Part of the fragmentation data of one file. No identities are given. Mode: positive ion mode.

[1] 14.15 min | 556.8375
262.906 : 100
164.930 : 9
360.878 : 6
410.422 : 6
131.907 : 6
187.038 : 6
146.025 : 6

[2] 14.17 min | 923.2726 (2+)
355.068 : 100
237.078 : 81
429.088 : 46
1159.535 : 40
299.060 : 35
770.852 : 34
302.804 : 26
225.992 : 26
198.221 : 26
146.591 : 22

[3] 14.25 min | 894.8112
577.510 : 100
725.118 : 52
669.948 : 45
217.998 : 44
404.845 : 41
209.028 : 41
318.243 : 40
502.826 : 40
591.197 : 39

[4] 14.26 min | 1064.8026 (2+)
355.069 : 100
299.061 : 37
359.028 : 37
285.009 : 26
429.087 : 23
356.069 : 21
371.101 : 20
1674.341 : 18
1670.031 : 18
357.069 : 17

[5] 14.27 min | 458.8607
262.906 : 100
164.930 : 27
244.896 : 10
321.352 : 4
141.103 : 4
118.079 : 4
280.188 : 3
166.214 : 3

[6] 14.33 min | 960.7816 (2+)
237.078 : 100
355.070 : 93
1422.223 : 68
666.744 : 65
1003.094 : 61
685.824 : 56
1083.038 : 55
170.181 : 37
282.011 : 36
188.829 : 34

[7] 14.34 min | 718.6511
436.746 : 100
85.890 : 83
104.121 : 82
199.181 : 79
58.908 : 69

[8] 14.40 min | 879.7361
879.739 : 100
408.415 : 15
95.893 : 14
75.045 : 13

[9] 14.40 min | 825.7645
551.494 : 100
552.494 : 69
525.474 : 69
580.523 : 62
526.481 : 52
579.521 : 46
524.472 : 40
550.492 : 35
440.512 : 26
440.452 : 23

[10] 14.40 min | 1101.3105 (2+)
355.069 : 100
299.060 : 45
371.100 : 44
359.027 : 39
429.087 : 36
285.009 : 35
356.070 : 34
360.027 : 19
1536.505 : 19
832.012 : 18

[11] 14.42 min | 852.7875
552.496 : 100
579.507 : 84
551.492 : 82
735.620 : 75
529.718 : 74
803.018 : 67
397.279 : 65
362.041 : 60

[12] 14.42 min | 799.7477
525.474 : 100
554.502 : 67
526.475 : 64
793.044 : 54
782.634 : 43
317.945 : 43
158.912 : 40
701.798 : 40
158.037 : 40
279.034 : 38

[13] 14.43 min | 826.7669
553.502 : 100
551.493 : 87
500.362 : 70
67.139 : 64
101.795 : 64
97.262 : 61
68.850 : 52
68.296 : 48

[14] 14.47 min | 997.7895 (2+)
355.069 : 100
1080.205 : 67
1966.133 : 59
1475.871 : 56
1127.285 : 56
1467.659 : 50
237.079 : 50
754.705 : 47
677.498 : 43
299.061 : 41

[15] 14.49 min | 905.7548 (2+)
905.754 : 100
1706.916 : 17
1252.372 : 15
1335.436 : 13
965.888 : 12
433.376 : 11
450.132 : 11
269.018 : 8
195.822 : 7

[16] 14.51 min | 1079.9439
184.073 : 100
755.024 : 15
200.147 : 14
379.437 : 13
287.128 : 12
224.162 : 12

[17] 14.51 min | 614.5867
369.351 : 100
227.690 : 17
73.567 : 14
94.924 : 13
95.596 : 13
79.594 : 13
95.826 : 13
83.513 : 12
87.742 : 12
58.355 : 10

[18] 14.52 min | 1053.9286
184.073 : 100
268.726 : 18
609.534 : 18
992.820 : 18
261.222 : 15
352.301 : 14
377.161 : 14
130.834 : 13

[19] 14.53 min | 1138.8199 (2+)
355.068 : 100
359.027 : 49
299.061 : 44
429.088 : 37
371.100 : 34
356.070 : 31
285.009 : 26
357.068 : 20
300.060 : 15
372.104 : 12

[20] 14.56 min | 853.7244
853.716 : 100
561.423 : 45
220.019 : 44
546.209 : 39
222.785 : 38
353.017 : 37
356.278 : 37
122.103 : 33

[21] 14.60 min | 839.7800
566.510 : 100
565.506 : 85
574.558 : 66
750.135 : 63
644.096 : 62
579.526 : 61
332.252 : 59
617.161 : 59
485.564 : 58
801.682 : 58

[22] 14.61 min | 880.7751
623.498 : 100
91.295 : 51
261.050 : 28
214.686 : 28
135.457 : 27
78.289 : 27
88.794 : 26
87.270 : 25
98.776 : 24

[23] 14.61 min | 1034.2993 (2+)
355.068 : 100
299.059 : 74
1166.211 : 70
630.550 : 55
237.079 : 54
708.170 : 49
261.160 : 44
220.584 : 37
204.413 : 36
188.002 : 34

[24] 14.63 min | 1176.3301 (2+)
355.069 : 100
356.068 : 48
299.060 : 47
359.026 : 33
1263.351 : 29
922.067 : 27
968.969 : 25
1209.173 : 25
357.066 : 24
890.661 : 23

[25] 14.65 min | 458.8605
262.906 : 100
164.930 : 29
244.895 : 12
419.899 : 4
423.960 : 4
163.883 : 4
157.063 : 3
136.956 : 3

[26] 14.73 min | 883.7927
626.518 : 100
71.086 : 66
600.499 : 63
538.526 : 59
625.524 : 49
89.882 : 35
498.090 : 34
734.499 : 34
234.155 : 30
279.300 : 28

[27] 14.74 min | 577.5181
577.514 : 100
502.348 : 32
514.392 : 32
548.575 : 30
347.399 : 29
56.059 : 27
83.093 : 25

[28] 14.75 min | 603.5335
603.531 : 100
392.963 : 87
229.306 : 79
83.797 : 73
120.825 : 66
97.774 : 66
110.924 : 65
139.602 : 64
119.523 : 61

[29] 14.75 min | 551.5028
551.500 : 100
91.293 : 53
501.812 : 39
238.437 : 32
53.585 : 29
127.826 : 28
155.787 : 28
60.321 : 25
61.670 : 24

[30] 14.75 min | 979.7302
881.754 : 100
412.710 : 17
175.199 : 15
617.176 : 15
218.220 : 14
105.952 : 13
89.867 : 13

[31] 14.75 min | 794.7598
441.487 : 100
688.039 : 82
710.914 : 74
438.228 : 70
414.339 : 70
224.740 : 68
212.766 : 66
237.238 : 65
71.929 : 65
59.091 : 54

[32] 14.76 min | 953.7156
855.742 : 100
126.100 : 21
828.040 : 21
273.964 : 20
189.031 : 17

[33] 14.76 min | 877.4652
578.521 : 100
577.517 : 47
604.536 : 47
603.534 : 22
265.252 : 6
83.085 : 5
95.085 : 4
109.101 : 3
606.555 : 3
81.070 : 3

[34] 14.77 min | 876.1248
577.517 : 100
603.532 : 39
265.251 : 6
575.496 : 3
97.101 : 3
83.085 : 2
95.085 : 2
603.438 : 2
71.085 : 2
313.272 : 2

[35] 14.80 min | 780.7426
523.467 : 100
381.917 : 33
630.612 : 27
671.226 : 27
691.994 : 25
645.512 : 22
274.260 : 20
149.111 : 20

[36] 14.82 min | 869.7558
869.754 : 100
324.392 : 13
314.897 : 11
223.176 : 10

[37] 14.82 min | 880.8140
580.522 : 100
579.516 : 61
288.946 : 47
328.788 : 44
215.039 : 43
69.966 : 41
72.007 : 39
124.933 : 37

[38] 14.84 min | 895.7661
895.767 : 100
875.154 : 18
314.322 : 15
449.427 : 14
112.106 : 13
97.900 : 11

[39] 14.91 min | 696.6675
285.943 : 100
127.969 : 87
146.191 : 82
58.046 : 77

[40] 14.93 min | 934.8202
649.513 : 100
740.524 : 46
511.660 : 39
219.163 : 33
195.809 : 31

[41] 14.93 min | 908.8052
623.500 : 100
651.528 : 40
586.140 : 25
482.393 : 23
519.696 : 23
135.860 : 19
135.871 : 19

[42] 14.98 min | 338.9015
142.947 : 100
84.080 : 5
56.057 : 2

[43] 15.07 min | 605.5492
605.547 : 100
449.228 : 69
411.897 : 67
200.071 : 66
67.033 : 61
140.002 : 59
50.971 : 49

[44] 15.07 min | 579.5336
351.782 : 100
405.200 : 99
204.868 : 98
105.112 : 91
75.028 : 78

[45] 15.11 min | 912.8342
565.553 : 100
889.484 : 76
505.110 : 74
437.820 : 69
426.230 : 67
122.029 : 65
183.918 : 60

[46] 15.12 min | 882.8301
581.532 : 100
608.570 : 76
628.091 : 74
310.729 : 72
215.021 : 68
169.897 : 61
103.849 : 59
85.919 : 56
73.044 : 53

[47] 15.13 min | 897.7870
897.789 : 100
701.830 : 20
834.959 : 19
175.028 : 17
143.149 : 15
81.900 : 13

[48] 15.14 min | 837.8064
564.539 : 100
578.520 : 42
579.522 : 37
563.520 : 37
532.106 : 34
93.097 : 30
65.962 : 28

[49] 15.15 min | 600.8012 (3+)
404.846 : 100
1742.993 : 17
502.827 : 11
386.833 : 11
358.693 : 11
242.664 : 9
210.639 : 9
236.541 : 8
182.986 : 7
188.384 : 7

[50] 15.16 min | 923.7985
923.794 : 100
397.935 : 28
648.208 : 25
617.971 : 25

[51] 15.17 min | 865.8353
591.553 : 100
592.560 : 94
565.542 : 90
630.235 : 71
488.199 : 69
566.546 : 68
560.225 : 64
97.063 : 60

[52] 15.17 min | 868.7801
868.777 : 100
595.553 : 22
567.522 : 15
580.534 : 15
594.547 : 12
566.521 : 10
449.760 : 10
425.069 : 8
403.118 : 8

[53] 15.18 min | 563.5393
563.535 : 100
57.070 : 66
283.326 : 61
435.800 : 61
387.448 : 58
152.076 : 58
350.786 : 54

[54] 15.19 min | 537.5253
57.070 : 100
71.085 : 98
537.519 : 81
85.101 : 72
433.188 : 69
449.722 : 66
193.925 : 64
198.773 : 55
52.011 : 54
113.036 : 52

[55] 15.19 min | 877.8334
260.184 : 100
310.949 : 84
109.953 : 80
61.072 : 67
103.003 : 61

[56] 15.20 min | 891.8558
261.932 : 100
410.019 : 92
434.079 : 90
282.340 : 79
91.044 : 68
66.069 : 68
98.104 : 63

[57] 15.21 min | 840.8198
645.538 : 100
180.916 : 99
832.098 : 96
147.926 : 92
390.099 : 91
149.079 : 91
382.398 : 86
263.963 : 82
78.051 : 81
60.929 : 65

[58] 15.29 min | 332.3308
332.330 : 100
149.059 : 21
91.054 : 5
240.268 : 3
302.902 : 3
306.954 : 3
171.129 : 3
218.262 : 2
58.981 : 2
67.955 : 2

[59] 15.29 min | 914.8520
270.991 : 100
200.787 : 98
65.954 : 95
166.117 : 91
133.170 : 85
190.868 : 85
92.048 : 83

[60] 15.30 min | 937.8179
937.815 : 100
470.138 : 9
320.234 : 9
228.101 : 9
231.982 : 8

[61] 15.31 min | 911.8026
911.794 : 100
632.380 : 15
635.960 : 15
326.844 : 14
85.067 : 14
177.178 : 12

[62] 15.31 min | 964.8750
765.113 : 100
480.288 : 100
198.814 : 90
140.133 : 84
71.085 : 83
371.067 : 78
74.108 : 66

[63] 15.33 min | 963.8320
963.834 : 100
709.886 : 17
389.848 : 17
540.276 : 16
363.295 : 15
354.194 : 14

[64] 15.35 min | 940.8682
332.896 : 100
131.152 : 84
225.834 : 84

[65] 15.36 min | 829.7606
829.753 : 100
507.612 : 32
526.519 : 30
183.971 : 28
514.098 : 27
110.001 : 22

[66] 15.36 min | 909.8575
607.556 : 100
608.563 : 83
606.552 : 47
610.568 : 38
609.570 : 31
635.585 : 18
580.529 : 16
636.588 : 15
81.069 : 15
608.648 : 14

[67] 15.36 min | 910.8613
580.051 : 100
577.035 : 98
673.133 : 97
804.024 : 96
305.692 : 95
380.327 : 92
499.410 : 92
894.225 : 91
674.114 : 91
555.377 : 88

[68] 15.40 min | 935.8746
801.819 : 100
224.341 : 88
269.311 : 82
108.186 : 77
193.367 : 76
67.684 : 67
129.399 : 63

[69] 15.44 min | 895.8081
895.805 : 100
594.549 : 33
608.565 : 23
593.542 : 17
580.533 : 15
508.300 : 11
445.718 : 10
330.016 : 10
149.015 : 9
169.210 : 8

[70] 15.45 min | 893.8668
755.357 : 100
190.244 : 99
272.337 : 99
199.224 : 91
180.891 : 87
163.154 : 79

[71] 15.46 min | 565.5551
565.551 : 100
85.101 : 94
57.070 : 85
71.085 : 85
472.955 : 76
231.226 : 64
134.827 : 61
121.054 : 53

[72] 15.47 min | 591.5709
536.151 : 100
499.834 : 100
57.070 : 80
290.256 : 80
192.907 : 78
234.141 : 73
183.777 : 67
126.843 : 67

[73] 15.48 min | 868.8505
608.147 : 100
594.582 : 99
423.340 : 81
145.123 : 73

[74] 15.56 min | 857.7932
857.783 : 100
316.099 : 26
354.713 : 24
357.897 : 23
167.866 : 22
165.200 : 22
71.910 : 21

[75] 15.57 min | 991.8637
991.869 : 100
899.567 : 20
557.879 : 16
84.052 : 12

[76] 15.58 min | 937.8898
311.751 : 100
664.616 : 99
186.844 : 81
291.219 : 80
281.908 : 73

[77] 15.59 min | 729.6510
729.644 : 100
264.054 : 48
478.513 : 46
220.850 : 45
396.778 : 43
574.188 : 41
133.044 : 36

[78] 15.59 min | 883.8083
883.798 : 100
293.872 : 31
256.995 : 31
731.169 : 31
427.468 : 29
443.405 : 28
94.950 : 25

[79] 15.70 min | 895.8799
622.610 : 100
621.605 : 84
71.085 : 80
755.003 : 64
161.976 : 64
392.080 : 62

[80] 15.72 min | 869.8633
595.586 : 100
596.590 : 64
71.085 : 42
567.556 : 39
429.394 : 36
131.102 : 34
481.007 : 33
167.996 : 32
232.973 : 30
122.074 : 30

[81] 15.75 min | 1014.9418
715.656 : 100
603.528 : 46
631.557 : 29
687.622 : 28
605.548 : 13
559.286 : 12
528.736 : 12
141.862 : 10
79.884 : 9

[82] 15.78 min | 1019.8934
1019.894 : 100
935.520 : 19
627.018 : 18
350.818 : 18
161.870 : 14
268.103 : 14
83.923 : 13

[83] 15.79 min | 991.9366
691.650 : 100
579.519 : 54
690.638 : 53
717.664 : 49
692.651 : 48
578.518 : 48
958.348 : 38

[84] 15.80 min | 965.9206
459.731 : 100
690.647 : 98
122.120 : 86
70.029 : 73

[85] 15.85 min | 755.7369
371.357 : 100
370.353 : 76
369.350 : 39
703.168 : 30
144.079 : 30
604.473 : 26

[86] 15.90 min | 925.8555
925.853 : 100
374.303 : 7
97.096 : 7
172.223 : 6

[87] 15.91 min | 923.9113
649.635 : 100
650.635 : 56
778.213 : 45
453.886 : 42
599.831 : 42
410.888 : 37
354.127 : 34
71.086 : 34
358.419 : 33
71.995 : 29

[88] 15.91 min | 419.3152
149.023 : 100
71.085 : 69
85.101 : 63
57.070 : 29

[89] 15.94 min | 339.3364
339.335 : 100
142.947 : 78
84.081 : 18
283.933 : 7

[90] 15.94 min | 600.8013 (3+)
404.846 : 100
386.832 : 19
1100.080 : 15
1068.642 : 14
1120.451 : 12
464.319 : 12
539.170 : 12
227.930 : 10
187.859 : 10
248.749 : 9

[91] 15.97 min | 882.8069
369.351 : 100
608.115 : 30
178.954 : 30
282.944 : 29
315.062 : 29
270.307 : 29
406.145 : 28
219.991 : 28
72.074 : 22

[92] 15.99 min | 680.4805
663.447 : 100
607.388 : 100
551.324 : 65
495.257 : 24
394.149 : 23
358.857 : 17

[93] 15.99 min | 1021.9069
1021.904 : 100
430.502 : 38
231.876 : 31
468.965 : 31
288.900 : 28
94.927 : 25

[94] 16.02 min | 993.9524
854.062 : 100
404.195 : 79
348.235 : 75
89.019 : 62

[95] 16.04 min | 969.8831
734.305 : 100
200.976 : 83
68.093 : 67

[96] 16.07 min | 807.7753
369.349 : 100
370.353 : 78
467.905 : 58
501.689 : 49
155.985 : 49
773.129 : 48
543.747 : 45

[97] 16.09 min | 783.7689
370.354 : 100
371.355 : 77
369.351 : 33
447.058 : 31
257.808 : 31
730.887 : 31
372.360 : 31
141.164 : 28
135.117 : 28
219.930 : 28

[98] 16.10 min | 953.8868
953.880 : 100
151.102 : 19
805.684 : 19
528.031 : 18
674.362 : 17
249.074 : 16
122.966 : 16
271.101 : 15
89.962 : 13

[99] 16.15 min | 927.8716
927.868 : 100
243.959 : 21
753.691 : 21
467.188 : 21
385.673 : 19
198.871 : 18
84.085 : 16

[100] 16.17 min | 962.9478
675.663 : 100
71.085 : 90
824.826 : 78
378.717 : 70
195.134 : 69
193.971 : 63
155.134 : 59
106.988 : 57
305.996 : 57

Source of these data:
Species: Homo sapiens
Acquired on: Thermo Q Exactive Orbitrap
Genotype: empty vector control
Material: prostate cancer cells
Strain: CWR22res
Extract: butanol-methanol 1:1
Sample: chromatography: Reversed phase; Acquity CSH C18 (100 x 2.1mm, 1.7um); condition: CWR22res_EV
Study: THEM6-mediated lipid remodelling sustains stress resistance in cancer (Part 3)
